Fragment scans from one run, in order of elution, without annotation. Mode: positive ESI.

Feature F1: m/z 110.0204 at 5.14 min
[
(82.9979,384)
(87.0064,478)
(89.5070,698)
(98.5147,999)
]

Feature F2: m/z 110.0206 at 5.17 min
[
(77.9971,330)
(99.1203,260)
(110.0218,999)
]

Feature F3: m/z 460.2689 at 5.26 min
[
(89.0580,300)
(113.9686,352)
(119.0868,863)
(131.9725,305)
(135.1238,251)
(193.9198,346)
(268.2220,301)
(281.1464,257)
(362.3211,333)
(363.3286,288)
(415.2167,900)
(416.2187,348)
(458.1828,238)
(460.2693,999)
]

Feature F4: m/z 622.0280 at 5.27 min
[
(246.9177,57)
(325.1456,171)
(341.2117,75)
(366.1743,49)
(382.2494,67)
(494.3994,126)
(538.4390,89)
(539.4309,189)
(540.4327,52)
(558.0076,77)
(619.3290,101)
(620.3314,82)
(620.3898,58)
(622.0286,999)
]

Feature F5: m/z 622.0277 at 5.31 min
[
(101.0639,42)
(131.0725,50)
(188.0083,43)
(191.1371,48)
(206.1438,69)
(219.1700,41)
(221.1441,48)
(287.9445,64)
(289.9436,46)
(325.1413,136)
(393.9786,59)
(619.4049,47)
(620.3469,62)
(622.0322,999)
]

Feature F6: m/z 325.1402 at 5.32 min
[
(77.0413,172)
(142.9113,166)
(147.1192,162)
(158.0760,160)
(169.1972,132)
(216.0992,156)
(226.2148,150)
(232.1367,284)
(244.2147,148)
(267.0013,164)
(273.2553,178)
(284.2189,193)
(290.2193,144)
(325.1427,999)
]

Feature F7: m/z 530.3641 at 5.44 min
[
(101.0609,87)
(147.0990,51)
(151.1036,49)
(214.1370,51)
(253.1916,46)
(258.1999,49)
(360.2239,50)
(377.2265,49)
(381.2799,55)
(397.3313,52)
(467.3156,50)
(527.3233,59)
(528.7850,58)
(530.3643,999)
]

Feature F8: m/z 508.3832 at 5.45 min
[
(89.0645,114)
(131.0667,147)
(161.1138,121)
(170.0709,116)
(226.2182,999)
(227.2225,208)
(233.1682,118)
(234.0706,131)
(254.2137,123)
(383.2778,257)
(427.2698,117)
(441.2054,127)
(444.1340,111)
(464.3510,212)
]

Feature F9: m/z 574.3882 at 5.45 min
[
(103.0747,77)
(145.0819,69)
(147.1195,67)
(237.0578,60)
(255.2076,66)
(258.2004,90)
(285.0490,61)
(295.1873,60)
(316.2008,67)
(342.2473,76)
(371.2157,98)
(450.3930,71)
(571.8615,93)
(574.3923,999)
]

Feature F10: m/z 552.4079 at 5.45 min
[
(166.0890,344)
(193.0513,393)
(226.2176,999)
(227.2572,272)
(243.2103,231)
(254.2075,354)
(313.0657,270)
(347.2217,247)
(355.2130,229)
(490.3612,216)
(508.3855,277)
(509.1087,229)
(549.8264,244)
(550.3383,249)
]

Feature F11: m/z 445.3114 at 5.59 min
[
(125.0691,48)
(195.1289,50)
(201.2190,61)
(283.2050,72)
(381.1542,66)
(396.2996,48)
(397.3075,60)
(403.2078,50)
(415.2617,62)
(416.0226,49)
(442.3134,90)
(443.2087,154)
(443.3145,195)
(445.3148,999)
]

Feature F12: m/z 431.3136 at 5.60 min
[
(83.0587,640)
(89.0633,640)
(161.1275,653)
(217.1239,764)
(228.1244,999)
(291.2351,503)
(349.2711,516)
(353.2674,790)
(402.3461,489)
(413.2987,718)
(415.2967,679)
(420.2819,581)
(428.7639,568)
(429.2809,868)
]

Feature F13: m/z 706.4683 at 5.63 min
[
(103.0758,12)
(171.1013,12)
(253.2076,11)
(388.1941,20)
(402.3178,16)
(406.7509,14)
(491.3774,11)
(534.4014,12)
(537.4268,11)
(587.3934,12)
(590.3754,14)
(686.5037,21)
(704.5241,15)
(706.4715,999)
]

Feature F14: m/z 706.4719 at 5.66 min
[
(193.0475,164)
(267.2468,182)
(275.0652,188)
(283.1833,273)
(363.1545,182)
(364.7059,171)
(369.1696,221)
(370.1684,201)
(390.1898,158)
(399.1819,197)
(585.3933,162)
(586.8771,197)
(613.3814,162)
(706.4755,999)
]

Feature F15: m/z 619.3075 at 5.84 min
[
(177.1107,28)
(309.1286,23)
(319.2268,21)
(371.2240,22)
(429.3313,15)
(496.4354,17)
(499.3545,81)
(539.3609,19)
(539.4159,40)
(540.4536,15)
(592.7192,14)
(617.2979,86)
(617.3813,29)
(619.3097,999)
]

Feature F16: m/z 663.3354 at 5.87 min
[
(133.0854,46)
(177.1114,42)
(341.2083,77)
(343.2236,28)
(540.4443,55)
(543.3852,117)
(545.3978,26)
(581.4214,35)
(583.4396,31)
(584.4550,37)
(660.4283,44)
(661.3155,71)
(661.3791,46)
(663.3379,999)
]

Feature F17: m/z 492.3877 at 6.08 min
[
(239.1648,22)
(254.2480,999)
(255.2511,129)
(355.2805,23)
(446.2859,21)
(448.3665,44)
(451.2071,42)
(452.2067,25)
(492.3894,283)
]

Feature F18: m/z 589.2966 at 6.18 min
[
(127.1515,18)
(133.0881,30)
(177.1134,33)
(265.1013,23)
(327.1992,45)
(443.3317,23)
(469.3499,87)
(470.3505,39)
(509.4036,224)
(510.3488,20)
(510.4297,75)
(511.4344,22)
(587.2764,26)
(589.2974,999)
]

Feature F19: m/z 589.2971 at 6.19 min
[
(113.1327,20)
(133.0849,27)
(177.1107,36)
(289.2153,28)
(327.2007,43)
(421.3553,18)
(443.3308,24)
(465.3182,18)
(469.3493,79)
(509.3450,24)
(509.4028,333)
(510.4199,91)
(511.4412,23)
(589.2977,999)
]

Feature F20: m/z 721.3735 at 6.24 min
[
(89.0619,14)
(133.0878,22)
(598.4883,10)
(601.4283,99)
(602.4260,27)
(603.4374,10)
(619.4383,24)
(620.4435,54)
(621.4478,39)
(641.4789,42)
(642.4857,13)
(642.5223,10)
(719.3799,10)
(721.3768,999)
]

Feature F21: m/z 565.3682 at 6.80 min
[
(87.0813,28)
(89.0617,35)
(133.0863,48)
(147.1082,21)
(185.1900,43)
(189.1462,25)
(229.2195,43)
(315.1409,21)
(465.2519,21)
(562.3657,172)
(562.4178,29)
(562.8735,108)
(563.3566,34)
(565.3710,999)
]

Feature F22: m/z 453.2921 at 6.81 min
[
(89.0615,175)
(133.0862,267)
(186.1311,147)
(193.1912,149)
(228.1304,239)
(265.1922,162)
(305.2672,167)
(315.1841,287)
(329.1921,165)
(362.7282,162)
(398.2872,172)
(437.2271,151)
(437.3554,272)
(453.2938,999)
]

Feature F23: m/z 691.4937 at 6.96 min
[
(118.0750,10)
(154.0498,9)
(229.2231,7)
(298.1139,8)
(373.2219,8)
(385.2571,8)
(547.7375,8)
(676.7111,8)
(677.4318,7)
(687.4608,11)
(687.5497,8)
(688.5527,11)
(689.3856,10)
(691.4965,999)
]

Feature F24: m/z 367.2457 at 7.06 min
[
(170.0159,106)
(174.0951,45)
(195.1060,30)
(197.1185,235)
(201.1543,123)
(231.8565,30)
(264.1464,70)
(267.2635,131)
(305.1307,106)
(324.3344,113)
(325.1473,81)
(351.2275,68)
(365.1220,116)
(367.2498,999)
]

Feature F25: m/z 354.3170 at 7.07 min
[
(101.0457,82)
(103.0575,80)
(114.0853,105)
(118.0309,74)
(129.0730,74)
(153.1655,97)
(182.1295,97)
(219.2196,73)
(295.2789,149)
(313.2862,212)
(331.3012,259)
(333.2984,114)
(333.3482,96)
(354.3216,999)
]

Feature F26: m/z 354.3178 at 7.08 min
[
(99.0659,134)
(101.0362,78)
(163.0997,73)
(212.1389,138)
(271.2166,126)
(313.2884,260)
(314.3035,74)
(331.2965,356)
(332.3050,300)
(332.3406,76)
(337.3073,105)
(352.3221,81)
(352.3484,122)
(354.3196,999)
]

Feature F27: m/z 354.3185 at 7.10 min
[
(101.0423,103)
(125.1323,95)
(129.0749,140)
(131.0908,91)
(139.1194,175)
(140.0887,108)
(182.1857,91)
(228.1188,85)
(295.2754,91)
(313.2853,125)
(331.3000,921)
(332.2460,133)
(332.3101,203)
(354.3206,999)
]

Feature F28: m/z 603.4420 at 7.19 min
[
(133.0869,29)
(274.1792,38)
(305.2485,25)
(309.1483,54)
(329.2175,26)
(339.2281,28)
(350.1840,25)
(375.2690,34)
(407.1855,43)
(411.3102,26)
(523.4242,44)
(545.4193,33)
(564.3804,25)
(603.4422,999)
]

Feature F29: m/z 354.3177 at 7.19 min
[
(90.0453,82)
(111.1272,82)
(125.0802,90)
(128.1066,84)
(167.1394,103)
(228.1228,88)
(229.1182,79)
(239.2249,103)
(241.0774,96)
(261.1991,103)
(313.2877,319)
(331.3068,472)
(332.2965,105)
(354.3164,999)
]

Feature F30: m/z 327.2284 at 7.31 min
[
(245.1317,21)
(307.1228,62)
(309.2354,50)
(310.3049,34)
(325.1394,54)
(325.2079,19)
(325.2670,46)
(327.2290,999)
]

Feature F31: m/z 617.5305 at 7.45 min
[
(177.1624,24)
(185.1295,24)
(189.1629,30)
(213.1658,33)
(229.1932,47)
(259.2438,121)
(269.2304,48)
(295.2787,33)
(355.3059,88)
(373.3091,64)
(599.5204,352)
(600.5247,182)
(601.5212,45)
(617.5313,999)
]

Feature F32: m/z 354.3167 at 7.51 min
[
(79.0264,34)
(99.0717,38)
(113.0792,54)
(129.0735,55)
(131.0862,43)
(147.0788,89)
(295.2860,66)
(313.3008,103)
(318.6922,36)
(331.3020,454)
(332.3040,113)
(335.2952,52)
(336.3133,59)
(354.3206,999)
]

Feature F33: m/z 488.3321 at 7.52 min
[
(117.0962,101)
(127.1557,89)
(133.0838,142)
(165.1006,94)
(166.1290,90)
(185.1889,116)
(235.1788,93)
(262.1530,100)
(265.2555,93)
(279.2085,156)
(286.0681,89)
(323.1678,97)
(363.2215,88)
(488.3299,999)
]

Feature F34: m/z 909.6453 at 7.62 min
[
(303.2107,16)
(539.3659,16)
(543.8561,18)
(696.3210,22)
(767.4389,23)
(780.5229,16)
(802.5344,18)
(822.3907,18)
(892.0298,19)
(906.7358,20)
(906.8257,19)
(907.3025,20)
(907.6309,16)
(909.6406,999)
]

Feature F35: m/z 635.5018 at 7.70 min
[
(213.1255,26)
(247.1528,36)
(261.2607,48)
(307.2631,53)
(327.2267,57)
(329.2434,999)
(329.3354,27)
(330.2462,262)
(331.2539,41)
(347.2560,99)
(370.2731,263)
(371.2766,57)
(372.2757,44)
(633.4513,31)
]

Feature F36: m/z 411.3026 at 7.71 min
[
(80.9459,169)
(97.0630,141)
(98.9881,141)
(163.1453,196)
(188.1499,202)
(222.1841,169)
(228.1076,181)
(249.2120,95)
(261.2782,112)
(343.2135,126)
(352.1608,89)
(409.2597,209)
(409.3541,148)
(411.3075,999)
]

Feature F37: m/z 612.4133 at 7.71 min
[
(95.0904,114)
(109.1025,94)
(137.1355,98)
(171.1741,88)
(228.1245,81)
(261.2548,223)
(262.2610,82)
(275.2551,96)
(307.2624,128)
(308.2657,108)
(354.2710,80)
(608.0513,97)
(610.4395,105)
(612.4135,999)
]

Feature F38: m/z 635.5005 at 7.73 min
[
(133.0894,987)
(179.1800,581)
(261.2468,505)
(303.1900,447)
(306.3394,523)
(309.2809,488)
(329.2561,680)
(330.2620,442)
(424.0804,436)
(428.7151,459)
(519.3729,686)
(605.9294,610)
(619.5463,999)
(632.4391,709)
]

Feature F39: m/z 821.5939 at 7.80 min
[
(143.1056,39)
(185.1935,39)
(207.0726,34)
(240.2399,38)
(256.8186,30)
(331.2266,28)
(365.2915,32)
(410.2225,31)
(754.4470,28)
(763.5418,61)
(803.5654,32)
(818.5608,26)
(819.5584,36)
(821.5944,999)
]

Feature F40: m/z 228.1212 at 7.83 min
[
(101.0724,187)
(228.1227,999)
]

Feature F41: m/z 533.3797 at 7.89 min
[
(103.0770,48)
(208.8886,52)
(223.1498,44)
(228.1158,65)
(249.1673,45)
(258.2298,42)
(271.1347,48)
(287.2598,50)
(337.7568,46)
(374.9308,52)
(447.2871,57)
(530.3839,85)
(531.4095,71)
(533.3820,999)
]

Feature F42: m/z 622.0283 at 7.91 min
[
(103.0802,101)
(225.9279,85)
(227.9262,82)
(229.2408,93)
(256.1183,81)
(288.9249,85)
(435.0811,94)
(455.9910,136)
(561.3887,107)
(580.2739,95)
(619.4230,476)
(619.9214,341)
(620.4128,302)
(622.0317,999)
]

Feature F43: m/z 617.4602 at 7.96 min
[
(127.1484,35)
(147.1038,34)
(230.2160,35)
(236.1563,42)
(273.2216,41)
(338.3439,38)
(393.2026,34)
(509.2742,32)
(521.3616,54)
(552.2855,34)
(614.1417,40)
(615.4476,48)
(615.5688,38)
(617.4612,999)
]

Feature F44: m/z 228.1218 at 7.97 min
[
(141.9937,28)
(228.1200,999)
]

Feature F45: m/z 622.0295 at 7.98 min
[
(85.1050,125)
(177.1261,139)
(197.2263,148)
(231.1576,130)
(239.1140,117)
(270.9313,120)
(388.8039,131)
(558.0271,120)
(580.8414,130)
(618.9375,140)
(619.4184,739)
(619.9124,478)
(620.4285,437)
(622.0279,999)
]

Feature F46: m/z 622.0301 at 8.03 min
[
(131.1053,108)
(133.0881,118)
(166.1007,148)
(167.9409,120)
(209.1262,177)
(228.1258,165)
(255.2089,145)
(296.2003,128)
(321.2230,146)
(540.0106,232)
(568.3597,153)
(619.4275,549)
(619.9163,207)
(622.0266,999)
]

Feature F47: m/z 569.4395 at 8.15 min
[
(99.1163,71)
(117.0915,88)
(175.1340,80)
(193.1245,86)
(228.1177,78)
(229.1171,98)
(233.1810,172)
(261.2195,999)
(262.2234,242)
(309.2552,75)
(319.2605,657)
(320.2579,150)
(377.3011,80)
(566.6516,102)
]

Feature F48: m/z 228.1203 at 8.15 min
[
(126.1383,828)
(136.1236,681)
(201.1154,999)
(211.1288,794)
(212.1431,204)
(213.1094,465)
]

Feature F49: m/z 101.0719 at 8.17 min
[
(89.0007,54)
(101.0703,999)
]

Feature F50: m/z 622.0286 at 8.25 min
[
(87.0483,122)
(89.0601,105)
(211.0091,81)
(269.9295,85)
(274.2228,88)
(300.2003,92)
(349.2270,73)
(393.9694,137)
(455.9691,74)
(619.4241,213)
(619.9124,241)
(619.9520,236)
(620.4119,384)
(622.0319,999)
]

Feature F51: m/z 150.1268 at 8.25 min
[
(136.0281,84)
(150.1251,999)
]

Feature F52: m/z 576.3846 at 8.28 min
[
(101.0657,96)
(133.0889,67)
(166.0948,63)
(191.1272,83)
(192.1274,71)
(229.1277,75)
(256.8026,65)
(261.2231,61)
(291.2646,68)
(441.9923,55)
(547.3492,80)
(574.3659,73)
(574.3987,134)
(576.3788,999)
]

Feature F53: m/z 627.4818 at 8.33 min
[
(135.0798,122)
(177.1304,92)
(193.1246,104)
(233.1573,75)
(233.1706,95)
(259.2240,84)
(261.2198,999)
(262.2244,238)
(309.2075,76)
(319.2654,694)
(320.2664,77)
(377.3066,119)
(462.1151,80)
(627.4737,343)
]

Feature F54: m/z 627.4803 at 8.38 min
[
(117.0922,269)
(127.1486,331)
(193.1248,145)
(251.1711,103)
(261.2212,999)
(262.2238,272)
(301.2512,157)
(309.2070,115)
(319.2617,869)
(361.3086,132)
(371.1024,186)
(377.2995,177)
(435.3355,116)
(627.4791,447)
]

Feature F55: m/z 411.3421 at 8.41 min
[
(161.1096,259)
(186.2195,180)
(188.1394,213)
(199.9882,75)
(226.0983,199)
(286.8279,178)
(292.1227,57)
(320.2546,132)
(342.0558,140)
(344.0403,124)
(354.7368,137)
(372.3143,175)
(385.7699,59)
(411.3445,999)
]

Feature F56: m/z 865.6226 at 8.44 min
[
(113.0626,173)
(147.1025,234)
(175.1230,197)
(199.0887,170)
(317.0175,178)
(380.9312,197)
(515.0764,187)
(517.3347,266)
(526.6548,205)
(664.5778,192)
(664.6317,257)
(698.9663,210)
(822.5568,195)
(865.6303,999)
]

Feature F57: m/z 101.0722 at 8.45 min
[
(100.1178,249)
(101.0704,999)
]

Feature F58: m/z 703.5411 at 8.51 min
[
(126.0360,278)
(138.1019,271)
(157.1262,356)
(175.1522,268)
(261.2175,999)
(262.2314,336)
(313.1988,278)
(316.0640,349)
(319.2577,459)
(383.2208,398)
(387.2256,401)
(504.3207,314)
(686.5322,265)
(701.4329,310)
]

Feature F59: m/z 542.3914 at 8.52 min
[
(97.1146,205)
(99.0781,181)
(115.1132,315)
(117.0965,267)
(173.1551,999)
(177.1469,267)
(185.1344,300)
(203.1299,223)
(231.1925,199)
(234.1855,230)
(309.2372,260)
(503.3523,212)
(512.3998,192)
(540.4109,293)
]

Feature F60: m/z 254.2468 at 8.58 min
[
(107.9665,122)
(125.1265,222)
(157.8484,67)
(212.1409,192)
(212.2337,574)
(213.0705,333)
(237.2297,292)
(252.2329,244)
(254.2461,999)
]

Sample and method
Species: Homo sapiens
Instrument: maXis
Preparation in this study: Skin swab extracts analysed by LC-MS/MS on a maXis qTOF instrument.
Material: skin swab extract
Study: skin swabs
Keywords: skin swabs, lesions
MassIVE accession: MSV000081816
